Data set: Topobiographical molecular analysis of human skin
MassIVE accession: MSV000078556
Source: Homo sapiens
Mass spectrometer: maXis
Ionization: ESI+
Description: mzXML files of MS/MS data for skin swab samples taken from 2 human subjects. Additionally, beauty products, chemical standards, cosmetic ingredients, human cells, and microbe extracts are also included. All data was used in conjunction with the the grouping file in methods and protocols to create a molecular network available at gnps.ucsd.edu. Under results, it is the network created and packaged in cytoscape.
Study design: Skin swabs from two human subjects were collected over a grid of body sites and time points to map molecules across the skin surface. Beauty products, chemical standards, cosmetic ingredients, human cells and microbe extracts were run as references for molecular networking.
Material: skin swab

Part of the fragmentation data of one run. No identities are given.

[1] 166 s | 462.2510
(101.0405 58) | (103.0188 149) | (145.0655 174) | (147.0453 937) | (148.0461 90)
(189.0917 156) | (191.0715 477) | (192.0751 58) | (233.1165 54) | (235.0960 240)
(277.1402 41) | (279.1233 138) | (280.1258 56) | (321.1674 74) | (323.1812 47)
(367.1751 130) | (409.2226 1000) | (410.2231 297) | (411.2253 99)

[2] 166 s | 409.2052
(99.0247 76) | (100.0248 60) | (101.0402 148) | (103.0197 138) | (105.0311 50)
(107.0832 50) | (117.0367 82) | (121.0282 94) | (145.0666 292) | (146.0687 84)
(147.0458 1000) | (148.0466 112) | (149.0448 126) | (189.0907 287) | (191.0713 260)
(233.1234 56) | (235.1014 76) | (242.0988 50) | (251.1191 104) | (280.1674 56)
(345.0883 76) | (407.1666 82)

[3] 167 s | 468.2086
(148.0803 449) | (151.0341 980) | (167.0664 674) | (191.0793 490) | (205.0809 469)
(208.0859 490) | (279.1102 510) | (303.0458 449) | (307.1269 633) | (324.1749 572)
(329.1408 592) | (347.1479 449) | (348.1791 449) | (357.2147 469) | (421.1835 633)
(424.2780 449) | (430.2080 490) | (449.0155 531) | (449.2098 510) | (449.2767 469)
(451.1658 1000) | (466.2956 592)

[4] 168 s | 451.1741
(103.0559 76) | (147.0406 150) | (155.0684 142) | (167.0680 158) | (175.0706 93)
(181.0846 106) | (192.0867 74) | (229.1012 104) | (251.1261 84) | (254.1425 82)
(267.1540 82) | (297.0999 93) | (301.1042 136) | (311.1173 98) | (313.0918 93)
(329.1329 300) | (330.1425 112) | (341.1400 136) | (347.1455 1000) | (348.1497 401)
(421.1842 463) | (422.1857 191)

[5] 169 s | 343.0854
(105.0321 128) | (155.0671 50) | (163.0732 338) | (164.0765 54) | (181.0473 1000)
(182.0501 91) | (199.0591 82) | (325.0879 176)

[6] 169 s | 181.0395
(105.0686 134) | (106.0360 118) | (107.0127 113) | (108.0190 167) | (110.0365 113)
(112.9715 129) | (119.0367 161) | (119.0829 134) | (120.0612 124) | (121.0993 113)
(123.0064 355) | (125.0173 124) | (125.0591 355) | (131.9692 145) | (136.9556 129)
(138.0910 113) | (149.0084 118) | (151.1126 118) | (153.0533 1000) | (154.0556 269)
(155.0632 151) | (174.0847 140)

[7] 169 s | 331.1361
(105.0319 264) | (125.0605 65) | (137.0557 102) | (143.1059 65) | (149.0582 1000)
(150.0638 75) | (151.0729 164) | (154.0794 82) | (181.0601 114) | (189.0861 95)
(191.1570 62) | (201.0454 62) | (227.1030 99) | (239.0705 82) | (241.0819 77)
(247.0830 65) | (250.0904 65) | (281.1133 70) | (285.1127 157) | (286.1107 92)
(287.1247 293) | (313.1376 97)

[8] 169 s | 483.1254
(108.0174 43) | (140.0449 73) | (153.0510 83) | (154.0585 49) | (171.0681 47)
(181.0473 1000) | (182.0492 107) | (199.0565 101) | (225.1087 62) | (231.0628 125)
(232.0655 43) | (241.0688 73) | (252.1275 46) | (265.1430 46) | (325.0898 82)
(343.1032 154)

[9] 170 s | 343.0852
(105.0319 310) | (155.0667 57) | (163.0737 1000) | (164.0765 90) | (181.0481 298)
(182.0500 49) | (199.0568 82) | (325.0876 69) | (341.1883 77)

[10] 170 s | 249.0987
(91.0513 644) | (115.0515 1000) | (116.0596 425) | (128.0597 850) | (129.0704 493)
(141.0697 438) | (144.0557 548) | (145.0645 685) | (157.0600 616) | (159.0783 726)
(160.0509 562) | (171.0783 356) | (178.0750 370) | (183.0479 342) | (187.0732 973)
(189.0886 658) | (203.0663 507) | (205.0626 356) | (213.1147 342) | (216.0698 493)
(232.1069 342) | (244.7820 397)

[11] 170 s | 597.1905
(167.0678 121) | (180.0841 175) | (181.0473 579) | (182.0485 175) | (201.0522 125)
(233.0776 162) | (249.1098 1000) | (263.0871 392) | (264.0904 150) | (265.1351 175)
(267.1214 500) | (283.1471 229) | (284.1549 129) | (337.1024 604) | (338.1005 142)
(399.1432 221) | (417.1510 633) | (418.1563 167) | (421.1815 171) | (435.1592 529)
(436.1675 208) | (579.1938 129)

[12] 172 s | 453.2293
(99.0233 160) | (103.0175 271) | (104.0209 65) | (117.0328 92) | (145.0664 182)
(147.0450 1000) | (148.0451 98) | (149.0390 119) | (151.1127 70) | (153.0520 73)
(181.0458 130) | (189.0915 135) | (191.0711 244) | (192.0725 119) | (209.0744 79)
(211.1371 68) | (233.1168 117) | (235.0963 114) | (241.0667 98) | (251.1184 79)
(333.1314 70) | (451.2647 98)

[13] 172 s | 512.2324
(140.0464 178) | (140.9939 200) | (145.0453 170) | (154.9543 163) | (155.0717 200)
(168.0547 193) | (181.0461 1000) | (211.0751 252) | (219.0798 193) | (249.0778 163)
(267.1550 245) | (278.1318 170) | (339.1311 207) | (341.1221 170) | (342.1253 237)
(343.1011 548) | (345.1179 178) | (361.1032 178) | (380.1823 200) | (414.1626 178)
(493.2386 296) | (507.3952 170)

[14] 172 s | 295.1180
(131.0476 211) | (145.0644 130) | (178.0764 238) | (179.0829 160) | (181.0599 157)
(189.0671 151) | (199.0745 202) | (202.0758 193) | (205.0649 133) | (211.0727 485)
(219.0800 187) | (223.0698 130) | (231.0756 157) | (235.0713 437) | (237.0886 307)
(238.0957 145) | (249.0864 199) | (253.0839 1000) | (259.1097 175) | (277.1193 551)
(278.1223 244) | (279.1364 452)

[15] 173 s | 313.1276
(105.0319 303) | (149.0572 1000) | (165.0674 367) | (189.0667 233) | (191.0811 174)
(197.0576 146) | (202.0763 149) | (203.0830 139) | (207.0754 194) | (211.0741 667)
(212.0780 166) | (215.0838 266) | (219.0758 223) | (221.0908 127) | (235.0717 181)
(236.0786 221) | (237.0887 491) | (249.0888 134) | (259.1113 380) | (277.1213 911)
(278.1251 129) | (295.1316 583)

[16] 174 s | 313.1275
(105.0328 365) | (117.0673 78) | (139.0506 72) | (149.0587 1000) | (150.0581 148)
(151.0357 125) | (174.1136 81) | (177.0887 119) | (189.0736 139) | (203.0888 101)
(211.0683 154) | (222.1035 75) | (233.2412 78) | (235.0671 101) | (238.1002 87)
(249.0914 180) | (249.1266 87) | (277.1178 238) | (277.1710 125) | (278.1248 119)
(279.1235 107) | (311.1883 99)

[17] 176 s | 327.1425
(94.0389 100) | (103.0532 81) | (105.0655 59) | (107.0695 288) | (122.0335 87)
(128.0578 63) | (131.0475 63) | (133.0627 230) | (137.0575 897) | (138.0598 88)
(151.0732 106) | (163.0731 461) | (163.1312 1000) | (164.0763 70) | (164.1355 107)
(189.0892 63) | (235.1058 54) | (263.1054 70) | (285.2765 99) | (295.1293 318)
(296.1336 136) | (325.1965 80)

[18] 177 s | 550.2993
(101.0403 86) | (103.0194 208) | (147.0449 423) | (148.0464 51) | (191.0709 184)
(192.0746 64) | (233.1213 44) | (235.0973 394) | (267.1544 88) | (277.1477 43)
(279.1250 81) | (280.1244 63) | (285.1281 92) | (286.1331 49) | (323.1506 70)
(367.1747 69) | (455.2262 49) | (497.2749 1000) | (498.2783 390) | (499.2739 137)

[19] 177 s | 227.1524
(93.0675 95) | (109.0624 88) | (109.0995 755) | (119.0842 93) | (121.1001 112)
(123.0783 333) | (123.1155 99) | (125.0926 342) | (127.0720 93) | (127.1100 317)
(133.0991 333) | (135.0758 95) | (149.1305 139) | (151.1100 1000) | (153.0879 161)
(167.1404 191) | (169.1220 159) | (173.1316 109) | (191.1416 405) | (192.1434 109)
(209.1508 782) | (210.1545 207)

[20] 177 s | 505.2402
(109.0990 115) | (119.0841 52) | (135.1142 125) | (175.1457 50) | (193.1561 113)
(211.1674 1000) | (212.1702 191) | (373.2224 72)

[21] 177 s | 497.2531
(101.0060 92) | (101.0387 126) | (103.0183 147) | (121.0341 85) | (135.0774 89)
(144.0508 82) | (145.0663 246) | (147.0452 1000) | (149.0423 140) | (151.0366 82)
(178.9634 99) | (181.0520 82) | (189.0931 249) | (191.0726 338) | (231.0661 82)
(233.1060 99) | (235.1131 96) | (251.1813 109) | (267.1551 235) | (319.1507 85)
(337.0988 679) | (338.1072 259)

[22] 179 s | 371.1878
(105.0686 56) | (107.0482 47) | (107.0835 78) | (122.0714 97) | (133.0992 963)
(134.1005 48) | (135.0798 145) | (137.0947 378) | (138.0973 51) | (149.1315 94)
(163.1418 55) | (173.1305 75) | (185.1103 83) | (191.1413 1000) | (192.1457 133)
(209.1515 495) | (210.1527 99) | (213.1031 51) | (219.0641 52) | (225.1041 52)
(325.0990 52) | (369.2245 140)

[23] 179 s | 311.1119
(128.0618 133) | (141.0700 99) | (165.0659 375) | (166.0730 101) | (189.0669 135)
(191.0814 106) | (194.0682 136) | (199.0759 108) | (203.0809 143) | (211.0727 361)
(212.0758 127) | (218.0684 131) | (223.0709 94) | (225.0892 115) | (237.0887 1000)
(238.0903 211) | (241.0846 108) | (249.0883 154) | (265.1207 136) | (275.1041 363)
(293.1124 195) | (309.1670 140)

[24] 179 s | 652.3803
(193.0500 53) | (199.0713 66) | (211.0725 87) | (225.0882 89) | (227.0911 53)
(237.0931 131) | (241.0804 53) | (293.1212 53) | (311.1239 345) | (312.1253 68)
(329.1360 195) | (337.1035 1000) | (337.1665 53) | (338.1041 189) | (339.2079 55)
(353.1953 53) | (367.0932 91) | (473.1684 53) | (490.1059 61) | (518.1232 57)
(635.3769 53) | (636.3886 53)

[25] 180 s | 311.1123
(165.0681 143) | (189.0673 154) | (191.0838 89) | (199.0735 143) | (202.0751 81)
(211.0713 324) | (218.0700 151) | (219.0781 99) | (225.0880 186) | (226.0924 81)
(231.0800 94) | (237.0885 1000) | (238.0922 177) | (241.0832 169) | (249.0892 186)
(250.0894 88) | (263.1047 87) | (265.1198 99) | (275.1040 243) | (291.0993 98)
(293.1148 208) | (309.1655 133)

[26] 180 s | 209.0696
(103.0522 210) | (105.0317 175) | (118.0402 169) | (119.0464 96) | (121.0640 338)
(131.0448 127) | (133.0287 134) | (134.0319 140) | (145.0272 376) | (149.0580 522)
(149.0921 134) | (153.0527 134) | (164.0446 121) | (166.0606 127) | (176.0430 118)
(177.0527 1000) | (178.0538 194) | (181.0862 261) | (191.0679 729) | (192.0720 140)
(193.0455 127) | (194.0529 197)

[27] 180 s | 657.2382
(190.0714 136) | (209.0970 191) | (211.0738 188) | (221.0977 133) | (223.0777 121)
(229.0999 127) | (234.0934 130) | (237.0887 679) | (241.0796 124) | (245.0943 139)
(275.0991 148) | (281.1135 127) | (291.1008 115) | (292.0949 115) | (293.1164 358)
(309.1111 267) | (311.1248 1000) | (312.1292 258) | (329.1375 730) | (330.1393 121)
(513.1750 136) | (655.2363 118)

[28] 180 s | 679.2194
(163.0791 49) | (211.0749 71) | (237.0796 49) | (248.1310 75) | (291.1753 47)
(313.0638 49) | (337.1050 569) | (338.1069 208) | (339.1098 57) | (339.1419 53)
(349.1044 203) | (350.1025 104) | (350.2224 47) | (351.1179 343) | (351.1757 47)
(352.1182 142) | (354.1142 71) | (365.1327 1000) | (366.1362 318) | (367.1008 51)
(367.1306 69) | (533.1511 66)

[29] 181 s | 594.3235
(101.0035 95) | (103.0189 153) | (115.0518 82) | (145.0648 112) | (147.0461 369)
(167.0679 100) | (173.0553 85) | (189.0906 101) | (190.0600 119) | (191.0710 198)
(205.0831 199) | (217.0842 94) | (235.0963 330) | (265.1055 667) | (279.1270 176)
(323.1494 86) | (401.1585 251) | (499.2502 121) | (500.2578 103) | (541.3003 1000)
(542.3022 284) | (543.3054 86)

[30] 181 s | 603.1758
(167.0674 375) | (173.0553 264) | (183.0613 250) | (197.0779 222) | (206.0889 257)
(213.0450 201) | (265.1358 313) | (291.1152 569) | (293.0714 285) | (365.1314 347)
(401.1524 257) | (403.1622 250) | (442.1495 306) | (453.6615 201) | (519.1645 396)
(519.6694 278) | (582.2892 417) | (600.1938 556) | (600.3046 1000) | (600.7039 521)
(601.2021 306) | (601.3062 528)

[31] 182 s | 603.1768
(209.0463 351) | (227.0569 574) | (245.0678 641) | (246.0710 134) | (263.0778 333)
(415.1622 1000) | (416.1639 227) | (433.1702 52)

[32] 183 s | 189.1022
(97.0995 191) | (107.0838 207) | (108.0870 44) | (125.0942 1000) | (126.0982 57)
(135.0786 118) | (143.1041 94) | (153.0871 125) | (171.0990 615) | (172.1012 86)

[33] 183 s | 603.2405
(209.0464 168) | (227.0574 373) | (228.0589 57) | (245.0679 371) | (263.0763 219)
(415.1619 1000) | (416.1650 305) | (417.1639 66) | (433.1708 70)

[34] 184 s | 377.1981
(97.1056 60) | (111.0462 45) | (123.0824 52) | (125.0944 203) | (126.0955 66)
(136.1216 79) | (150.0562 60) | (165.0451 48) | (171.0995 800) | (172.1062 70)
(181.0479 47) | (188.9916 47) | (189.1104 1000) | (190.1156 78) | (193.1564 79)
(194.1625 47) | (195.1152 52) | (207.0776 47) | (283.1337 47) | (291.0804 52)
(307.1879 52) | (338.1104 64)

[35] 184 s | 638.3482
(100.0248 81) | (101.0380 83) | (103.0193 276) | (119.0131 88) | (145.0650 136)
(147.0450 590) | (191.0709 226) | (192.0716 92) | (233.1182 90) | (235.0983 265)
(236.1019 92) | (267.1580 123) | (279.1221 125) | (323.1495 222) | (337.1060 79)
(365.1357 90) | (497.2823 70) | (543.2804 178) | (544.2758 81) | (585.3282 1000)
(586.3290 322) | (587.3290 243)

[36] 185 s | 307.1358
(105.0352 199) | (112.9841 158) | (123.0400 144) | (129.0506 164) | (135.0751 144)
(145.0620 164) | (148.9938 158) | (161.0568 137) | (182.0996 164) | (192.1010 158)
(194.0735 158) | (204.1413 185) | (205.1167 137) | (206.1745 158) | (229.1270 137)
(231.1387 158) | (242.0767 158) | (247.0803 240) | (263.0752 144) | (269.0682 206)
(273.1404 178) | (305.1341 1000)

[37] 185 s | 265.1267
(95.0865 192) | (105.0304 233) | (107.0477 209) | (115.0513 558) | (117.0670 343)
(128.0605 204) | (145.0651 233) | (146.0660 180) | (147.0391 215) | (173.0590 378)
(190.0589 518) | (205.0831 1000) | (206.0849 320) | (208.0629 174) | (209.1141 320)
(217.0802 337) | (237.1960 163) | (247.0854 192) | (249.1088 285) | (249.1446 454)
(257.0636 174) | (263.1225 204)

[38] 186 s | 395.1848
(124.0366 319) | (125.0595 362) | (137.0612 377) | (141.1095 319) | (144.9893 362)
(172.1072 333) | (177.0898 637) | (185.1114 333) | (195.0552 304) | (201.0511 333)
(204.0560 348) | (207.1920 348) | (208.0400 348) | (235.1258 304) | (266.0729 348)
(273.1437 377) | (313.0392 406) | (342.0811 406) | (343.2256 319) | (375.1709 522)
(393.1819 1000) | (393.2390 319)

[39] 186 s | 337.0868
(107.0521 471) | (110.9729 510) | (147.1166 784) | (158.9970 431) | (175.0751 412)
(181.0441 431) | (185.0438 530) | (191.1817 490) | (195.1052 451) | (196.0477 569)
(201.1103 490) | (202.9754 412) | (204.0617 412) | (214.1027 412) | (240.2247 451)
(246.0684 431) | (262.9139 431) | (268.1102 569) | (293.0069 431) | (319.1898 608)
(335.1368 706) | (335.1827 1000)

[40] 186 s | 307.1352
(110.9708 288) | (123.0731 288) | (132.0537 364) | (136.0845 485) | (139.1069 364)
(146.0959 333) | (151.0369 651) | (167.0973 288) | (183.0963 348) | (192.9700 364)
(199.0433 439) | (216.1585 318) | (219.0885 394) | (224.1198 318) | (226.0617 318)
(238.1093 303) | (247.0842 333) | (252.1591 318) | (261.0668 364) | (268.0972 712)
(273.1437 364) | (305.1317 1000)

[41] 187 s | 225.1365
(99.0405 47) | (109.0648 47) | (127.0716 72) | (131.0845 49) | (137.0945 79)
(138.0998 70) | (141.9563 76) | (145.0956 62) | (147.1155 83) | (149.0931 302)
(151.1118 117) | (159.0296 49) | (166.0607 57) | (171.1150 68) | (185.0844 55)
(189.1253 224) | (203.0831 74) | (207.1356 1000) | (208.1388 132) | (209.1562 100)
(223.0675 55) | (223.1833 49)

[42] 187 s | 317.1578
(105.0316 340) | (106.9943 71) | (107.0473 660) | (111.0755 74) | (119.0841 71)
(129.0552 77) | (133.0615 143) | (142.0890 74) | (149.0573 1000) | (150.0594 160)
(161.0922 129) | (176.1131 71) | (177.0893 274) | (178.0922 74) | (187.1095 126)
(197.0094 77) | (220.1048 123) | (223.0705 74) | (241.0698 71) | (263.1655 123)
(279.1269 94) | (283.1471 94)

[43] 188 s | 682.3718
(103.0211 225) | (145.0645 151) | (147.0442 406) | (191.0715 264) | (235.0975 206)
(279.1232 105) | (323.1447 80) | (337.1024 861) | (337.1679 92) | (338.1086 212)
(365.1331 984) | (365.1811 101) | (366.1365 388) | (367.1348 145) | (375.2404 95)
(515.3016 80) | (587.3094 185) | (588.3138 105) | (629.3536 1000) | (630.3586 286)
(631.3577 197) | (669.3412 108)

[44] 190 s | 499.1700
(137.0533 202) | (154.0621 242) | (156.0973 226) | (178.0907 194) | (206.9946 185)
(229.0458 177) | (239.0490 177) | (247.0643 339) | (249.0558 210) | (254.1425 202)
(258.0847 194) | (303.1670 210) | (335.1860 339) | (337.1017 1000) | (338.1017 306)
(338.1688 185) | (349.2038 185) | (368.1111 177) | (403.6695 194) | (404.1530 210)
(479.3165 226) | (497.2767 258)

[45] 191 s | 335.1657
(105.0354 145) | (106.0339 167) | (109.0440 129) | (127.0506 129) | (144.0676 151)
(149.0593 446) | (150.0595 1000) | (151.0949 129) | (171.1149 129) | (193.0721 134)
(221.1267 134) | (230.0699 129) | (240.0645 118) | (256.1113 113) | (257.0750 124)
(259.1205 113) | (263.0816 129) | (265.0750 113) | (281.1666 113) | (299.0890 118)
(307.1227 129) | (333.1643 167)

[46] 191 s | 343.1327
(92.0919 58) | (94.0367 58) | (105.0309 563) | (106.0360 62) | (122.0351 146)
(131.0458 78) | (133.0775 54) | (137.0557 115) | (141.0883 52) | (147.0441 58)
(155.1028 52) | (159.0822 52) | (163.0737 1000) | (164.0763 161) | (181.0453 113)
(181.0654 99) | (206.1031 52) | (214.1865 62) | (287.0276 52) | (289.1772 68)
(295.1283 68) | (341.1470 54)

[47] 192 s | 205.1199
(96.0856 190) | (105.0312 167) | (106.0851 167) | (115.0518 159) | (143.0908 175)
(149.0254 159) | (149.0545 301) | (159.0772 175) | (162.1461 159) | (164.0453 167)
(165.0578 159) | (169.0820 159) | (173.0946 159) | (176.0934 206) | (177.0906 190)
(178.1194 1000) | (181.1243 198) | (183.0156 198) | (183.0828 175) | (185.1006 198)
(194.1067 206) | (203.1413 175)

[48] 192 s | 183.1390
(85.1074 60) | (95.0497 75) | (97.9696 116) | (98.0739 81) | (99.0391 60)
(108.0146 66) | (111.0828 81) | (119.0873 63) | (123.0081 72) | (123.0400 110)
(123.0775 72) | (123.1150 97) | (139.9594 63) | (139.9852 66) | (140.0464 81)
(142.0392 72) | (142.9315 66) | (154.0498 63) | (156.1361 1000) | (157.1392 172)
(181.0455 342) | (181.1228 69)

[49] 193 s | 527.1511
(125.0572 59) | (140.0450 52) | (153.0521 121) | (154.0599 60) | (181.0477 1000)
(182.0507 123) | (185.0784 217) | (199.0579 140) | (325.0906 96) | (343.0992 217)
(344.1080 41)

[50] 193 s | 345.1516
(93.0273 65) | (105.0317 366) | (106.0361 89) | (122.0364 56) | (128.0610 61)
(131.0549 65) | (133.0617 105) | (137.0566 210) | (138.0303 114) | (140.0442 96)
(163.0734 1000) | (164.0769 268) | (165.0833 58) | (181.0468 401) | (181.0815 63)
(182.0529 100) | (185.1107 96) | (207.1033 61) | (291.1521 65) | (313.1186 63)
(325.0886 91) | (343.0999 86)

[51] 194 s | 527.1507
(138.0301 41) | (153.0528 121) | (154.0593 43) | (181.0471 1000) | (182.0510 95)
(185.0791 184) | (186.0815 41) | (199.0562 80) | (325.0898 77) | (343.1008 185)

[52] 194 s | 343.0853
(105.0317 406) | (106.0354 51) | (131.0845 44) | (149.0570 78) | (163.0737 1000)
(164.0741 128) | (167.1049 43) | (170.0658 43) | (181.0468 188) | (191.0305 44)
(192.0706 48) | (199.0631 50) | (229.1450 46) | (238.0500 76) | (265.0130 101)
(265.0912 44) | (276.1288 43) | (283.0230 87) | (291.1923 44) | (293.1823 66)
(325.0906 96) | (340.6741 44)

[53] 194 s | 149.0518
(105.0319 1000) | (106.0351 115) | (107.0415 44) | (123.0775 45) | (128.0610 42)
(132.0011 47)

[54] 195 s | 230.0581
(105.0329 492) | (106.0362 111) | (110.1054 45) | (123.0466 52) | (123.0797 63)
(125.0555 57) | (127.1101 57) | (133.0173 50) | (149.0573 1000) | (150.0619 218)
(151.0646 52) | (158.9619 52) | (160.9912 54) | (164.0860 50) | (167.0150 48)
(207.0976 57) | (210.1661 50) | (211.0954 961) | (211.1254 48) | (212.0711 66)
(212.0967 57) | (220.0784 50)

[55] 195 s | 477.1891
(99.0766 81) | (151.0348 185) | (191.0791 88) | (197.0553 75) | (197.0914 63)
(199.0757 65) | (206.0677 75) | (210.0677 81) | (211.0737 130) | (219.0766 130)
(223.0705 65) | (232.0836 94) | (237.0864 147) | (251.1034 77) | (261.1226 88)
(265.1412 134) | (267.1580 98) | (279.1359 633) | (280.1358 128) | (297.1450 1000)
(298.1499 281) | (345.1497 98)

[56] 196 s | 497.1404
(107.0456 98) | (108.0190 44) | (110.0335 62) | (125.0583 134) | (127.0416 45)
(141.0540 56) | (151.0378 1000) | (152.0407 73) | (153.0509 80) | (154.0606 48)
(169.0496 197) | (185.0794 267) | (186.0796 70) | (275.0859 66) | (295.0763 181)
(297.1447 56) | (313.0898 366) | (314.0938 103) | (337.0980 56) | (338.1083 62)
(384.1816 62) | (495.2626 50)

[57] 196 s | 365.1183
(105.0678 449) | (107.0518 531) | (117.0307 449) | (125.0573 510) | (137.0975 469)
(148.0876 449) | (163.0740 490) | (167.0673 1000) | (169.0820 592) | (173.0056 490)
(184.1335 531) | (189.0900 490) | (192.0871 490) | (195.0580 551) | (195.0975 898)
(219.1797 490) | (243.0957 837) | (277.1241 469) | (324.0925 469) | (334.7262 490)
(335.1155 531) | (363.1793 939)

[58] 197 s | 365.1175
(105.0311 363) | (153.0865 348) | (167.0664 348) | (173.1338 333) | (175.1119 333)
(196.0617 409) | (207.1377 363) | (208.1125 379) | (223.0853 333) | (243.0962 1000)
(244.0951 409) | (249.1154 363) | (253.1767 394) | (265.0330 333) | (283.2307 379)
(291.1517 333) | (293.0613 348) | (301.7804 409) | (309.0245 409) | (333.1096 363)
(349.2000 409) | (363.1776 818)

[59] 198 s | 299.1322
(105.0335 1000) | (113.9597 479) | (125.0978 562) | (133.0953 833) | (139.1139 792)
(146.0383 562) | (149.0958 479) | (173.0606 500) | (177.0903 500) | (183.0965 875)
(203.1398 479) | (207.1005 667) | (212.1291 479) | (217.0803 500) | (223.1272 687)
(229.1210 771) | (233.1228 479) | (257.2441 917) | (265.1374 667) | (266.1476 729)
(275.2508 708) | (283.1480 729)

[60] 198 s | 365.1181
(107.0806 187) | (109.0597 179) | (133.0793 212) | (135.0775 220) | (147.0467 203)
(163.0679 220) | (195.0922 179) | (205.0834 220) | (210.1560 187) | (213.1003 212)
(223.0893 309) | (232.0889 212) | (243.0963 187) | (247.0862 187) | (249.1417 179)
(251.1232 1000) | (265.1421 187) | (303.1774 179) | (309.1631 756) | (349.1981 244)
(363.1734 455) | (363.2090 325)
